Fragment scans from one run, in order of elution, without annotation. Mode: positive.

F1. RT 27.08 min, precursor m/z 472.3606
121.068:8
133.080:6
271.150:6
299.251:6
305.245:18
306.234:5
315.180:100
316.181:16
455.339:28
456.344:10

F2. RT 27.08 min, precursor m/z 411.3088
91.046:6
93.066:9
104.053:6
105.066:100
106.074:15
107.090:8
112.030:7
122.108:6
130.040:13
270.020:12
271.187:12
286.201:10
291.219:7
293.244:5
295.282:6
299.270:5
319.298:7
325.884:4
345.230:6
378.065:7
379.221:5
379.307:7
397.318:7
409.214:46

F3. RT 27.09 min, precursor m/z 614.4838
91.054:9
101.054:9
115.107:8
154.088:10
270.038:40
271.029:24
315.277:9
323.345:7
336.913:7
338.089:19
353.207:8
357.143:7
365.172:10
388.293:8
415.243:30
423.307:12
424.907:7
425.217:100
426.224:9
427.224:7
442.315:7
451.299:8
491.159:7
555.103:7
597.452:23
598.473:9
612.413:8
614.483:65

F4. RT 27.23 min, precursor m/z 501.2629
105.073:85
147.094:43
263.039:38
265.175:41
271.273:31
275.178:39
291.225:37
304.254:30
308.220:27
310.201:32
311.254:28
347.258:34
357.156:36
364.202:30
365.213:43
366.253:50
369.192:28
389.246:47
411.359:28
441.227:33
464.215:33
482.344:28
484.287:30
486.396:34
494.417:28
498.477:100
499.259:56
499.492:89

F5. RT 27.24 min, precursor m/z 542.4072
98.046:17
100.073:18
101.089:16
261.099:16
270.038:21
271.147:33
273.143:68
290.173:27
292.057:100
293.057:62
310.059:22
327.207:25
338.099:47
383.165:20
397.344:32
398.318:47
399.325:23
426.111:50
427.125:16
429.216:16
438.755:17
498.271:17
501.280:49
502.273:31
524.406:74
525.397:44
539.307:19
540.325:19

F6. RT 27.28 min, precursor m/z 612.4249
123.139:31
270.037:67
273.241:62
283.180:31
301.273:32
307.013:29
315.330:26
316.138:24
317.263:28
321.179:43
323.217:27
331.170:25
365.094:25
405.315:30
415.251:44
423.324:90
427.217:33
451.369:28
452.367:33
463.364:52
479.292:29
481.206:28
495.365:41
518.374:23
521.377:29
597.455:100
598.483:35
609.388:49

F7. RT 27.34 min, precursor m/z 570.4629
89.058:28
99.038:23
105.074:24
118.092:25
270.024:25
270.097:25
292.203:30
299.251:25
301.256:40
319.163:23
345.244:31
363.148:23
365.189:52
369.134:26
371.316:27
433.235:30
444.318:27
451.371:67
457.194:25
463.309:25
485.308:39
507.589:24
535.340:24
551.360:38
553.416:100
568.287:30
568.439:34
568.537:40

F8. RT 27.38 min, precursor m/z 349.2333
107.047:9
272.132:6
330.266:4
333.314:12
333.713:3
334.322:9
347.252:7
349.232:100

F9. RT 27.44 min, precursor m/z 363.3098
89.079:13
89.923:9
105.064:38
106.026:16
107.065:48
111.110:33
117.098:37
133.089:100
195.120:40
302.147:36
308.273:31
319.276:55
322.296:24
330.244:30
343.228:33
344.333:30
345.220:33
360.916:13
361.282:33

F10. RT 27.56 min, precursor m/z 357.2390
105.069:72
106.067:17
109.058:5
117.068:6
122.106:9
172.082:8
192.189:8
272.868:6
273.107:3
296.122:11
297.240:27
309.172:5
321.329:7
340.260:3
354.285:4
355.124:7
355.276:34
357.238:100

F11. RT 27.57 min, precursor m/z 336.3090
89.054:10
107.067:20
111.122:5
133.084:45
151.096:43
319.283:100
320.291:21
321.280:7

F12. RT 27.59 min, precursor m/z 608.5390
98.097:5
297.240:6
298.245:5
380.331:60
381.336:19
608.538:100

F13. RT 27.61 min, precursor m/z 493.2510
105.074:4
116.080:2
130.040:16
131.041:2
131.111:2
177.038:2
257.251:1
270.044:2
298.711:1
299.258:12
301.143:2
301.279:2
316.132:2
317.659:2
329.163:8
330.158:1
332.208:1
339.249:4
340.254:2
357.156:2
357.246:2
363.316:2
401.198:7
430.256:2
432.272:2
475.248:2
491.493:1
493.257:100

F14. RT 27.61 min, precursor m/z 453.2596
98.975:8
101.058:6
105.068:31
109.100:18
117.049:19
121.098:9
122.091:12
130.040:9
237.935:8
248.068:9
271.191:9
279.161:9
288.209:8
290.243:8
293.239:10
294.136:7
297.241:44
299.257:100
300.255:25
310.312:11
342.288:10
353.237:8
371.250:11
413.239:9
420.325:9
435.254:21
436.292:8
451.304:31

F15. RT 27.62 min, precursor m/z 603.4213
297.240:100
298.241:15
329.169:12

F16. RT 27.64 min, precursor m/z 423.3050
89.075:1
95.080:1
97.059:1
119.082:1
239.149:1
297.248:1
301.278:1
318.314:1
341.265:1
352.308:1
359.310:1
364.796:1
365.191:3
369.312:1
376.246:1
380.391:1
407.336:3
408.337:1
421.283:1
423.307:100

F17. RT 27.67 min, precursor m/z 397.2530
103.054:3
105.070:18
106.068:4
107.079:1
117.105:1
119.083:1
128.061:1
136.971:1
146.023:1
147.023:1
194.787:1
268.953:1
269.156:1
283.218:1
292.189:1
296.115:1
299.272:3
303.283:1
309.206:1
321.225:1
339.246:1
357.139:2
363.295:2
378.326:1
379.305:2
395.259:1
395.384:1
397.254:100

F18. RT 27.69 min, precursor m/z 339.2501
105.064:23
106.089:3
191.128:3
261.247:2
266.188:2
273.180:3
280.254:5
280.912:1
282.282:4
291.226:2
295.232:2
303.856:1
321.289:1
322.245:2
323.216:2
337.322:1
339.251:100

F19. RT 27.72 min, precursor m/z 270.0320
105.067:23
150.153:31
151.946:22
152.021:46
270.035:100

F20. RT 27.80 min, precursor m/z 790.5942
423.306:100
424.312:19
591.351:14
592.366:5
790.591:35

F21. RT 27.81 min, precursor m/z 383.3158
91.046:7
92.050:6
95.079:5
97.100:5
102.087:8
103.052:25
105.070:100
106.075:17
120.096:5
133.076:9
136.077:7
152.063:6
153.077:6
252.049:8
270.027:6
273.027:12
277.206:16
278.217:8
291.228:6
295.222:19
297.269:6
365.308:15
367.357:6
381.229:9
383.312:11

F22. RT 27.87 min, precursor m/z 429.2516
91.049:85
100.071:41
102.041:39
103.049:39
105.061:30
107.077:34
122.915:37
253.203:37
271.147:100
274.031:80
274.283:34
275.198:35
277.927:48
298.339:36
298.986:38
302.140:55
306.315:32
317.140:43
330.027:54
368.332:44
374.286:42
375.354:29
380.420:36
393.279:56
410.350:73
411.437:30
412.304:45
427.272:73

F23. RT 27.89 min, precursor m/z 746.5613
459.279:5
503.315:2
547.333:59
548.335:16
549.351:4
729.541:5
730.529:2
731.526:3
744.443:3
746.565:100

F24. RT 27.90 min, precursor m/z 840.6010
243.184:17
258.192:15
278.169:20
282.190:15
287.091:14
292.182:18
321.253:51
324.098:16
337.252:16
338.151:14
339.268:52
340.258:43
355.267:30
356.269:45
373.260:15
414.304:100
415.308:46
423.306:34
440.184:15
770.571:15
787.566:33
788.556:15
804.598:16
805.575:30
806.588:22
822.592:31
823.588:98
840.594:43

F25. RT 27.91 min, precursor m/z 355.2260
103.046:4
105.069:43
106.069:7
109.063:3
122.090:2
275.230:2
291.235:4
293.280:3
315.237:2
321.274:5
355.229:100

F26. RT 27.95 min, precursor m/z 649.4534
107.097:2
124.931:2
130.037:7
138.058:2
145.100:2
266.072:2
270.024:2
305.245:2
307.131:6
316.120:3
317.126:2
338.110:2
347.151:2
352.271:2
355.225:2
365.181:4
366.244:2
423.194:2
423.307:3
436.276:2
437.088:2
503.267:2
515.258:5
516.206:2
603.463:2
645.968:2
647.383:2
649.450:100

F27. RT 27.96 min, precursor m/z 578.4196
105.062:3
107.049:2
110.060:3
123.114:2
130.042:9
171.118:3
262.130:2
270.037:4
271.040:3
285.921:4
304.971:3
307.222:3
308.259:4
328.242:3
328.320:3
331.219:4
333.201:4
348.180:3
357.139:7
415.348:5
428.245:3
432.231:3
435.241:3
520.174:3
575.216:2
575.456:4
576.387:4
578.414:100

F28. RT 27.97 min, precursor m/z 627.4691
100.076:12
103.045:13
128.070:17
133.072:9
316.127:10
324.896:10
327.267:10
331.211:25
343.194:22
355.228:19
357.143:17
382.360:11
383.223:11
385.299:12
411.227:10
411.348:41
412.324:12
415.295:14
429.223:39
429.380:38
430.369:10
540.384:11
542.167:13
609.443:43
610.465:26
611.460:12
625.313:18
627.469:100

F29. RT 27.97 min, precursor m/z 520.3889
116.069:7
117.088:17
270.073:77
271.073:15
273.162:6
288.087:100
289.089:24
291.193:9
300.091:15
309.236:12
328.692:6
329.163:11
330.136:11
331.244:14
342.140:6
342.724:7
344.068:9
367.268:13
374.131:6
404.129:21
405.121:9
405.367:6
409.383:7
425.315:9
441.266:7
453.293:6
517.405:8
518.378:7

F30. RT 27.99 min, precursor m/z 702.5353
133.084:3
283.176:3
309.191:6
353.213:3
423.309:3
425.210:4
459.276:4
503.306:74
504.311:10
685.524:12
702.537:100

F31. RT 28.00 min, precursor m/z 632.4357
107.963:2
111.042:2
121.057:2
123.070:2
130.038:2
131.113:2
133.099:4
178.086:2
248.220:2
291.232:5
292.245:3
335.249:6
354.256:2
355.234:4
357.141:2
399.203:2
403.266:3
439.246:2
439.366:2
489.267:5
490.250:2
519.300:5
529.381:2
597.415:2
617.397:3
628.534:2
630.423:6
632.434:100

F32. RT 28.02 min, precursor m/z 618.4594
95.082:29
105.066:17
137.098:17
270.034:34
273.220:18
289.249:19
291.225:75
301.145:17
311.260:22
323.175:35
331.239:34
335.245:23
357.163:17
371.239:17
378.305:21
380.329:100
394.208:17
399.240:42
415.244:48
416.275:21
425.206:23
483.318:19
525.370:77
582.172:19
601.438:36
602.107:17
602.465:19
615.484:71

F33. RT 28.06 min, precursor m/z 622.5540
270.040:8
355.103:3
355.260:6
365.297:3
380.326:55
381.330:18
382.338:4
447.288:2
485.342:2
606.427:3
607.372:3
620.449:5
622.551:100

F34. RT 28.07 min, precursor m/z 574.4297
91.053:33
130.045:24
133.085:21
269.182:29
270.026:56
287.236:26
291.233:51
292.247:22
293.177:30
330.050:24
331.174:24
335.252:81
336.252:45
355.216:68
359.207:53
372.247:25
403.220:24
423.315:71
440.117:34
441.333:30
448.249:22
455.283:25
481.335:51
494.384:31
496.578:33
557.411:100
558.414:25
572.421:48

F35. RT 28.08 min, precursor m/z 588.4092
101.053:8
105.074:8
118.067:7
123.077:8
127.107:8
130.037:16
273.121:6
291.243:12
295.129:6
297.168:13
311.258:14
313.944:6
316.121:7
317.205:6
334.075:7
335.242:12
359.210:15
425.227:8
427.290:7
428.033:8
459.304:6
472.349:9
485.365:19
530.349:6
532.041:7
571.367:8
573.408:7
588.407:100

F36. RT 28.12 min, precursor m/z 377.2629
95.081:10
99.077:9
104.083:5
105.071:20
120.077:8
125.132:7
143.095:5
149.114:6
259.078:10
275.230:5
279.103:6
286.177:9
294.210:6
315.911:2
316.099:3
317.200:6
335.141:2
335.730:3
336.235:6
341.235:6
343.245:5
357.270:7
366.825:2
375.293:17
377.267:100

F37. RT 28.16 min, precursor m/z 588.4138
101.050:3
105.062:5
113.061:2
131.064:2
133.088:2
147.090:3
270.025:3
291.231:12
318.158:2
319.286:2
325.304:2
335.255:7
336.253:3
338.093:3
408.292:2
425.212:3
426.211:3
445.229:2
453.300:2
455.180:2
485.361:6
529.334:2
545.182:2
548.451:2
571.376:4
572.349:3
586.421:4
588.409:100

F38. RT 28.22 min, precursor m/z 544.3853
104.070:11
107.109:11
121.065:11
135.076:13
270.030:40
291.230:49
292.055:59
292.231:12
310.072:33
315.178:98
336.248:29
337.257:18
353.160:13
365.189:17
369.414:12
382.218:12
401.207:14
409.327:15
419.306:13
426.104:35
427.118:13
441.323:60
442.334:17
469.162:15
483.121:12
542.157:100
542.357:33
544.390:98

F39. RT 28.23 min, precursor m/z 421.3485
105.066:35
109.028:17
113.094:40
123.118:30
257.232:21
270.031:45
277.202:35
278.237:51
279.209:29
287.193:32
296.224:69
297.226:21
302.095:46
303.101:100
325.832:21
357.310:20
366.301:84
366.422:32
367.294:42
379.325:24
387.297:21
398.371:24
404.651:29
405.230:26
419.280:97
419.802:15

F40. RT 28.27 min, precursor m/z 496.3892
103.041:5
105.068:6
117.054:17
130.041:100
270.041:4
280.074:4
287.253:4
292.172:6
315.153:5
333.290:6
349.285:4
355.318:6
357.152:22
358.141:9
370.250:9
380.287:5
402.927:5
403.264:4
407.332:61
408.325:15
433.311:6
434.312:7
451.336:5
478.505:5
479.354:11
480.279:5
494.278:16
494.551:10

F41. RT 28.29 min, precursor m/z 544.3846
87.041:5
89.051:3
103.052:3
119.076:3
121.064:7
270.036:10
271.025:3
291.236:15
292.054:16
292.230:4
310.086:5
315.177:11
326.365:3
335.247:8
339.281:3
359.195:3
360.240:3
381.262:3
401.206:13
426.110:10
427.287:3
441.319:9
468.360:3
525.388:4
527.349:6
542.149:12
542.502:8
544.380:100

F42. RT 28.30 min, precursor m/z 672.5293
105.066:8
130.044:14
270.034:18
273.236:15
317.266:6
322.911:6
323.201:17
347.282:10
359.222:6
393.296:9
395.287:9
406.333:10
423.312:76
424.325:35
425.216:15
427.332:6
441.326:9
463.364:13
464.358:10
515.223:6
521.394:13
556.434:7
655.505:32
656.494:22
657.481:11
669.348:7
670.404:13
672.535:100

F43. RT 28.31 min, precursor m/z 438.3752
95.074:18
97.088:13
107.097:11
109.110:12
121.030:16
130.039:22
131.103:22
133.084:18
287.260:100
288.254:37
289.215:14
292.051:16
298.281:14
324.083:57
325.096:33
336.284:10
357.153:31
359.277:11
367.250:10
379.294:13
384.345:13
393.308:16
405.335:13
421.346:58
422.356:21
423.299:13
436.298:29
436.469:11

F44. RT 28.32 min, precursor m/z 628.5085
130.032:36
137.080:38
177.162:39
263.182:35
270.038:61
270.232:40
273.245:80
292.052:55
333.406:38
337.291:38
348.278:36
349.294:42
353.151:42
371.194:38
379.314:61
384.398:35
387.376:37
397.232:39
415.243:59
419.132:36
423.309:52
425.213:72
427.204:38
439.339:43
477.369:39
515.230:44
611.446:100
626.545:66

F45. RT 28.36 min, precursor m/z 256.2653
173.191:12
238.012:4
254.177:3
256.267:100

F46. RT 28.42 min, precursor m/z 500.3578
87.037:12
130.041:22
131.040:12
141.065:8
166.090:7
271.154:48
272.169:14
273.184:100
274.178:22
291.227:28
295.223:10
297.253:8
298.275:14
299.275:11
313.209:7
335.294:9
371.127:10
371.308:8
397.293:39
398.243:8
399.322:9
442.305:11
456.328:8
457.055:8
478.111:9
485.344:16
497.296:7
498.343:7

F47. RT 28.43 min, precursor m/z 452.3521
95.078:6
96.076:7
109.096:10
117.058:16
130.035:14
132.043:8
272.291:6
293.125:8
299.257:13
305.199:6
363.310:100
364.303:9
371.171:7
373.095:12
375.210:7
384.159:11
390.938:8
393.344:7
397.320:7
408.291:8
413.259:14
414.312:10
415.288:9
419.294:6
419.400:6
422.026:7
436.364:11
450.290:55

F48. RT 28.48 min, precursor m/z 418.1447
95.084:7
105.075:8
270.076:10
277.219:38
278.212:5
295.228:39
296.230:11
302.099:100
303.100:9
304.100:9
365.303:41
366.313:10
383.316:4

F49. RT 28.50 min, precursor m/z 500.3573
87.046:17
91.055:6
105.066:11
107.062:6
119.084:10
121.062:14
130.031:10
131.046:8
270.027:6
271.151:36
273.178:99
274.184:19
291.229:47
292.238:9
298.261:14
305.235:6
311.186:7
315.224:6
355.267:6
357.196:20
358.183:8
397.284:16
442.310:6
458.057:9
497.335:7
498.146:7
498.292:12
500.352:100

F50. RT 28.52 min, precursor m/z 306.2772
95.081:7
98.066:6
100.066:6
113.994:1
149.031:7
252.307:3
289.121:1
289.771:1
289.862:1
290.181:5
303.976:1
306.276:100

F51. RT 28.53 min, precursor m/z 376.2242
96.075:2
103.047:2
107.070:2
130.031:2
156.203:1
208.055:1
210.144:2
251.055:3
262.088:32
263.089:7
265.093:2
276.095:7
277.107:2
290.131:2
292.162:1
299.214:3
310.269:2
316.125:1
317.239:2
331.230:2
334.314:1
340.279:2
341.192:2
356.329:2
374.116:2
374.307:10
376.224:100

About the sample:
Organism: Bacteria (unidentified marine isolate)
MS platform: micrOTOF-Q II
Study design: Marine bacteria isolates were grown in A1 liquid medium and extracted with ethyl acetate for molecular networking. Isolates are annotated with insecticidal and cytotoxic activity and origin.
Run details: method: C18 reverse phase, ESI positive, micrOTOF-Q II; insecticidal activity class: C; medium: A1 liquid medium; material: bacterial culture extract; extract: ethyl acetate
Title: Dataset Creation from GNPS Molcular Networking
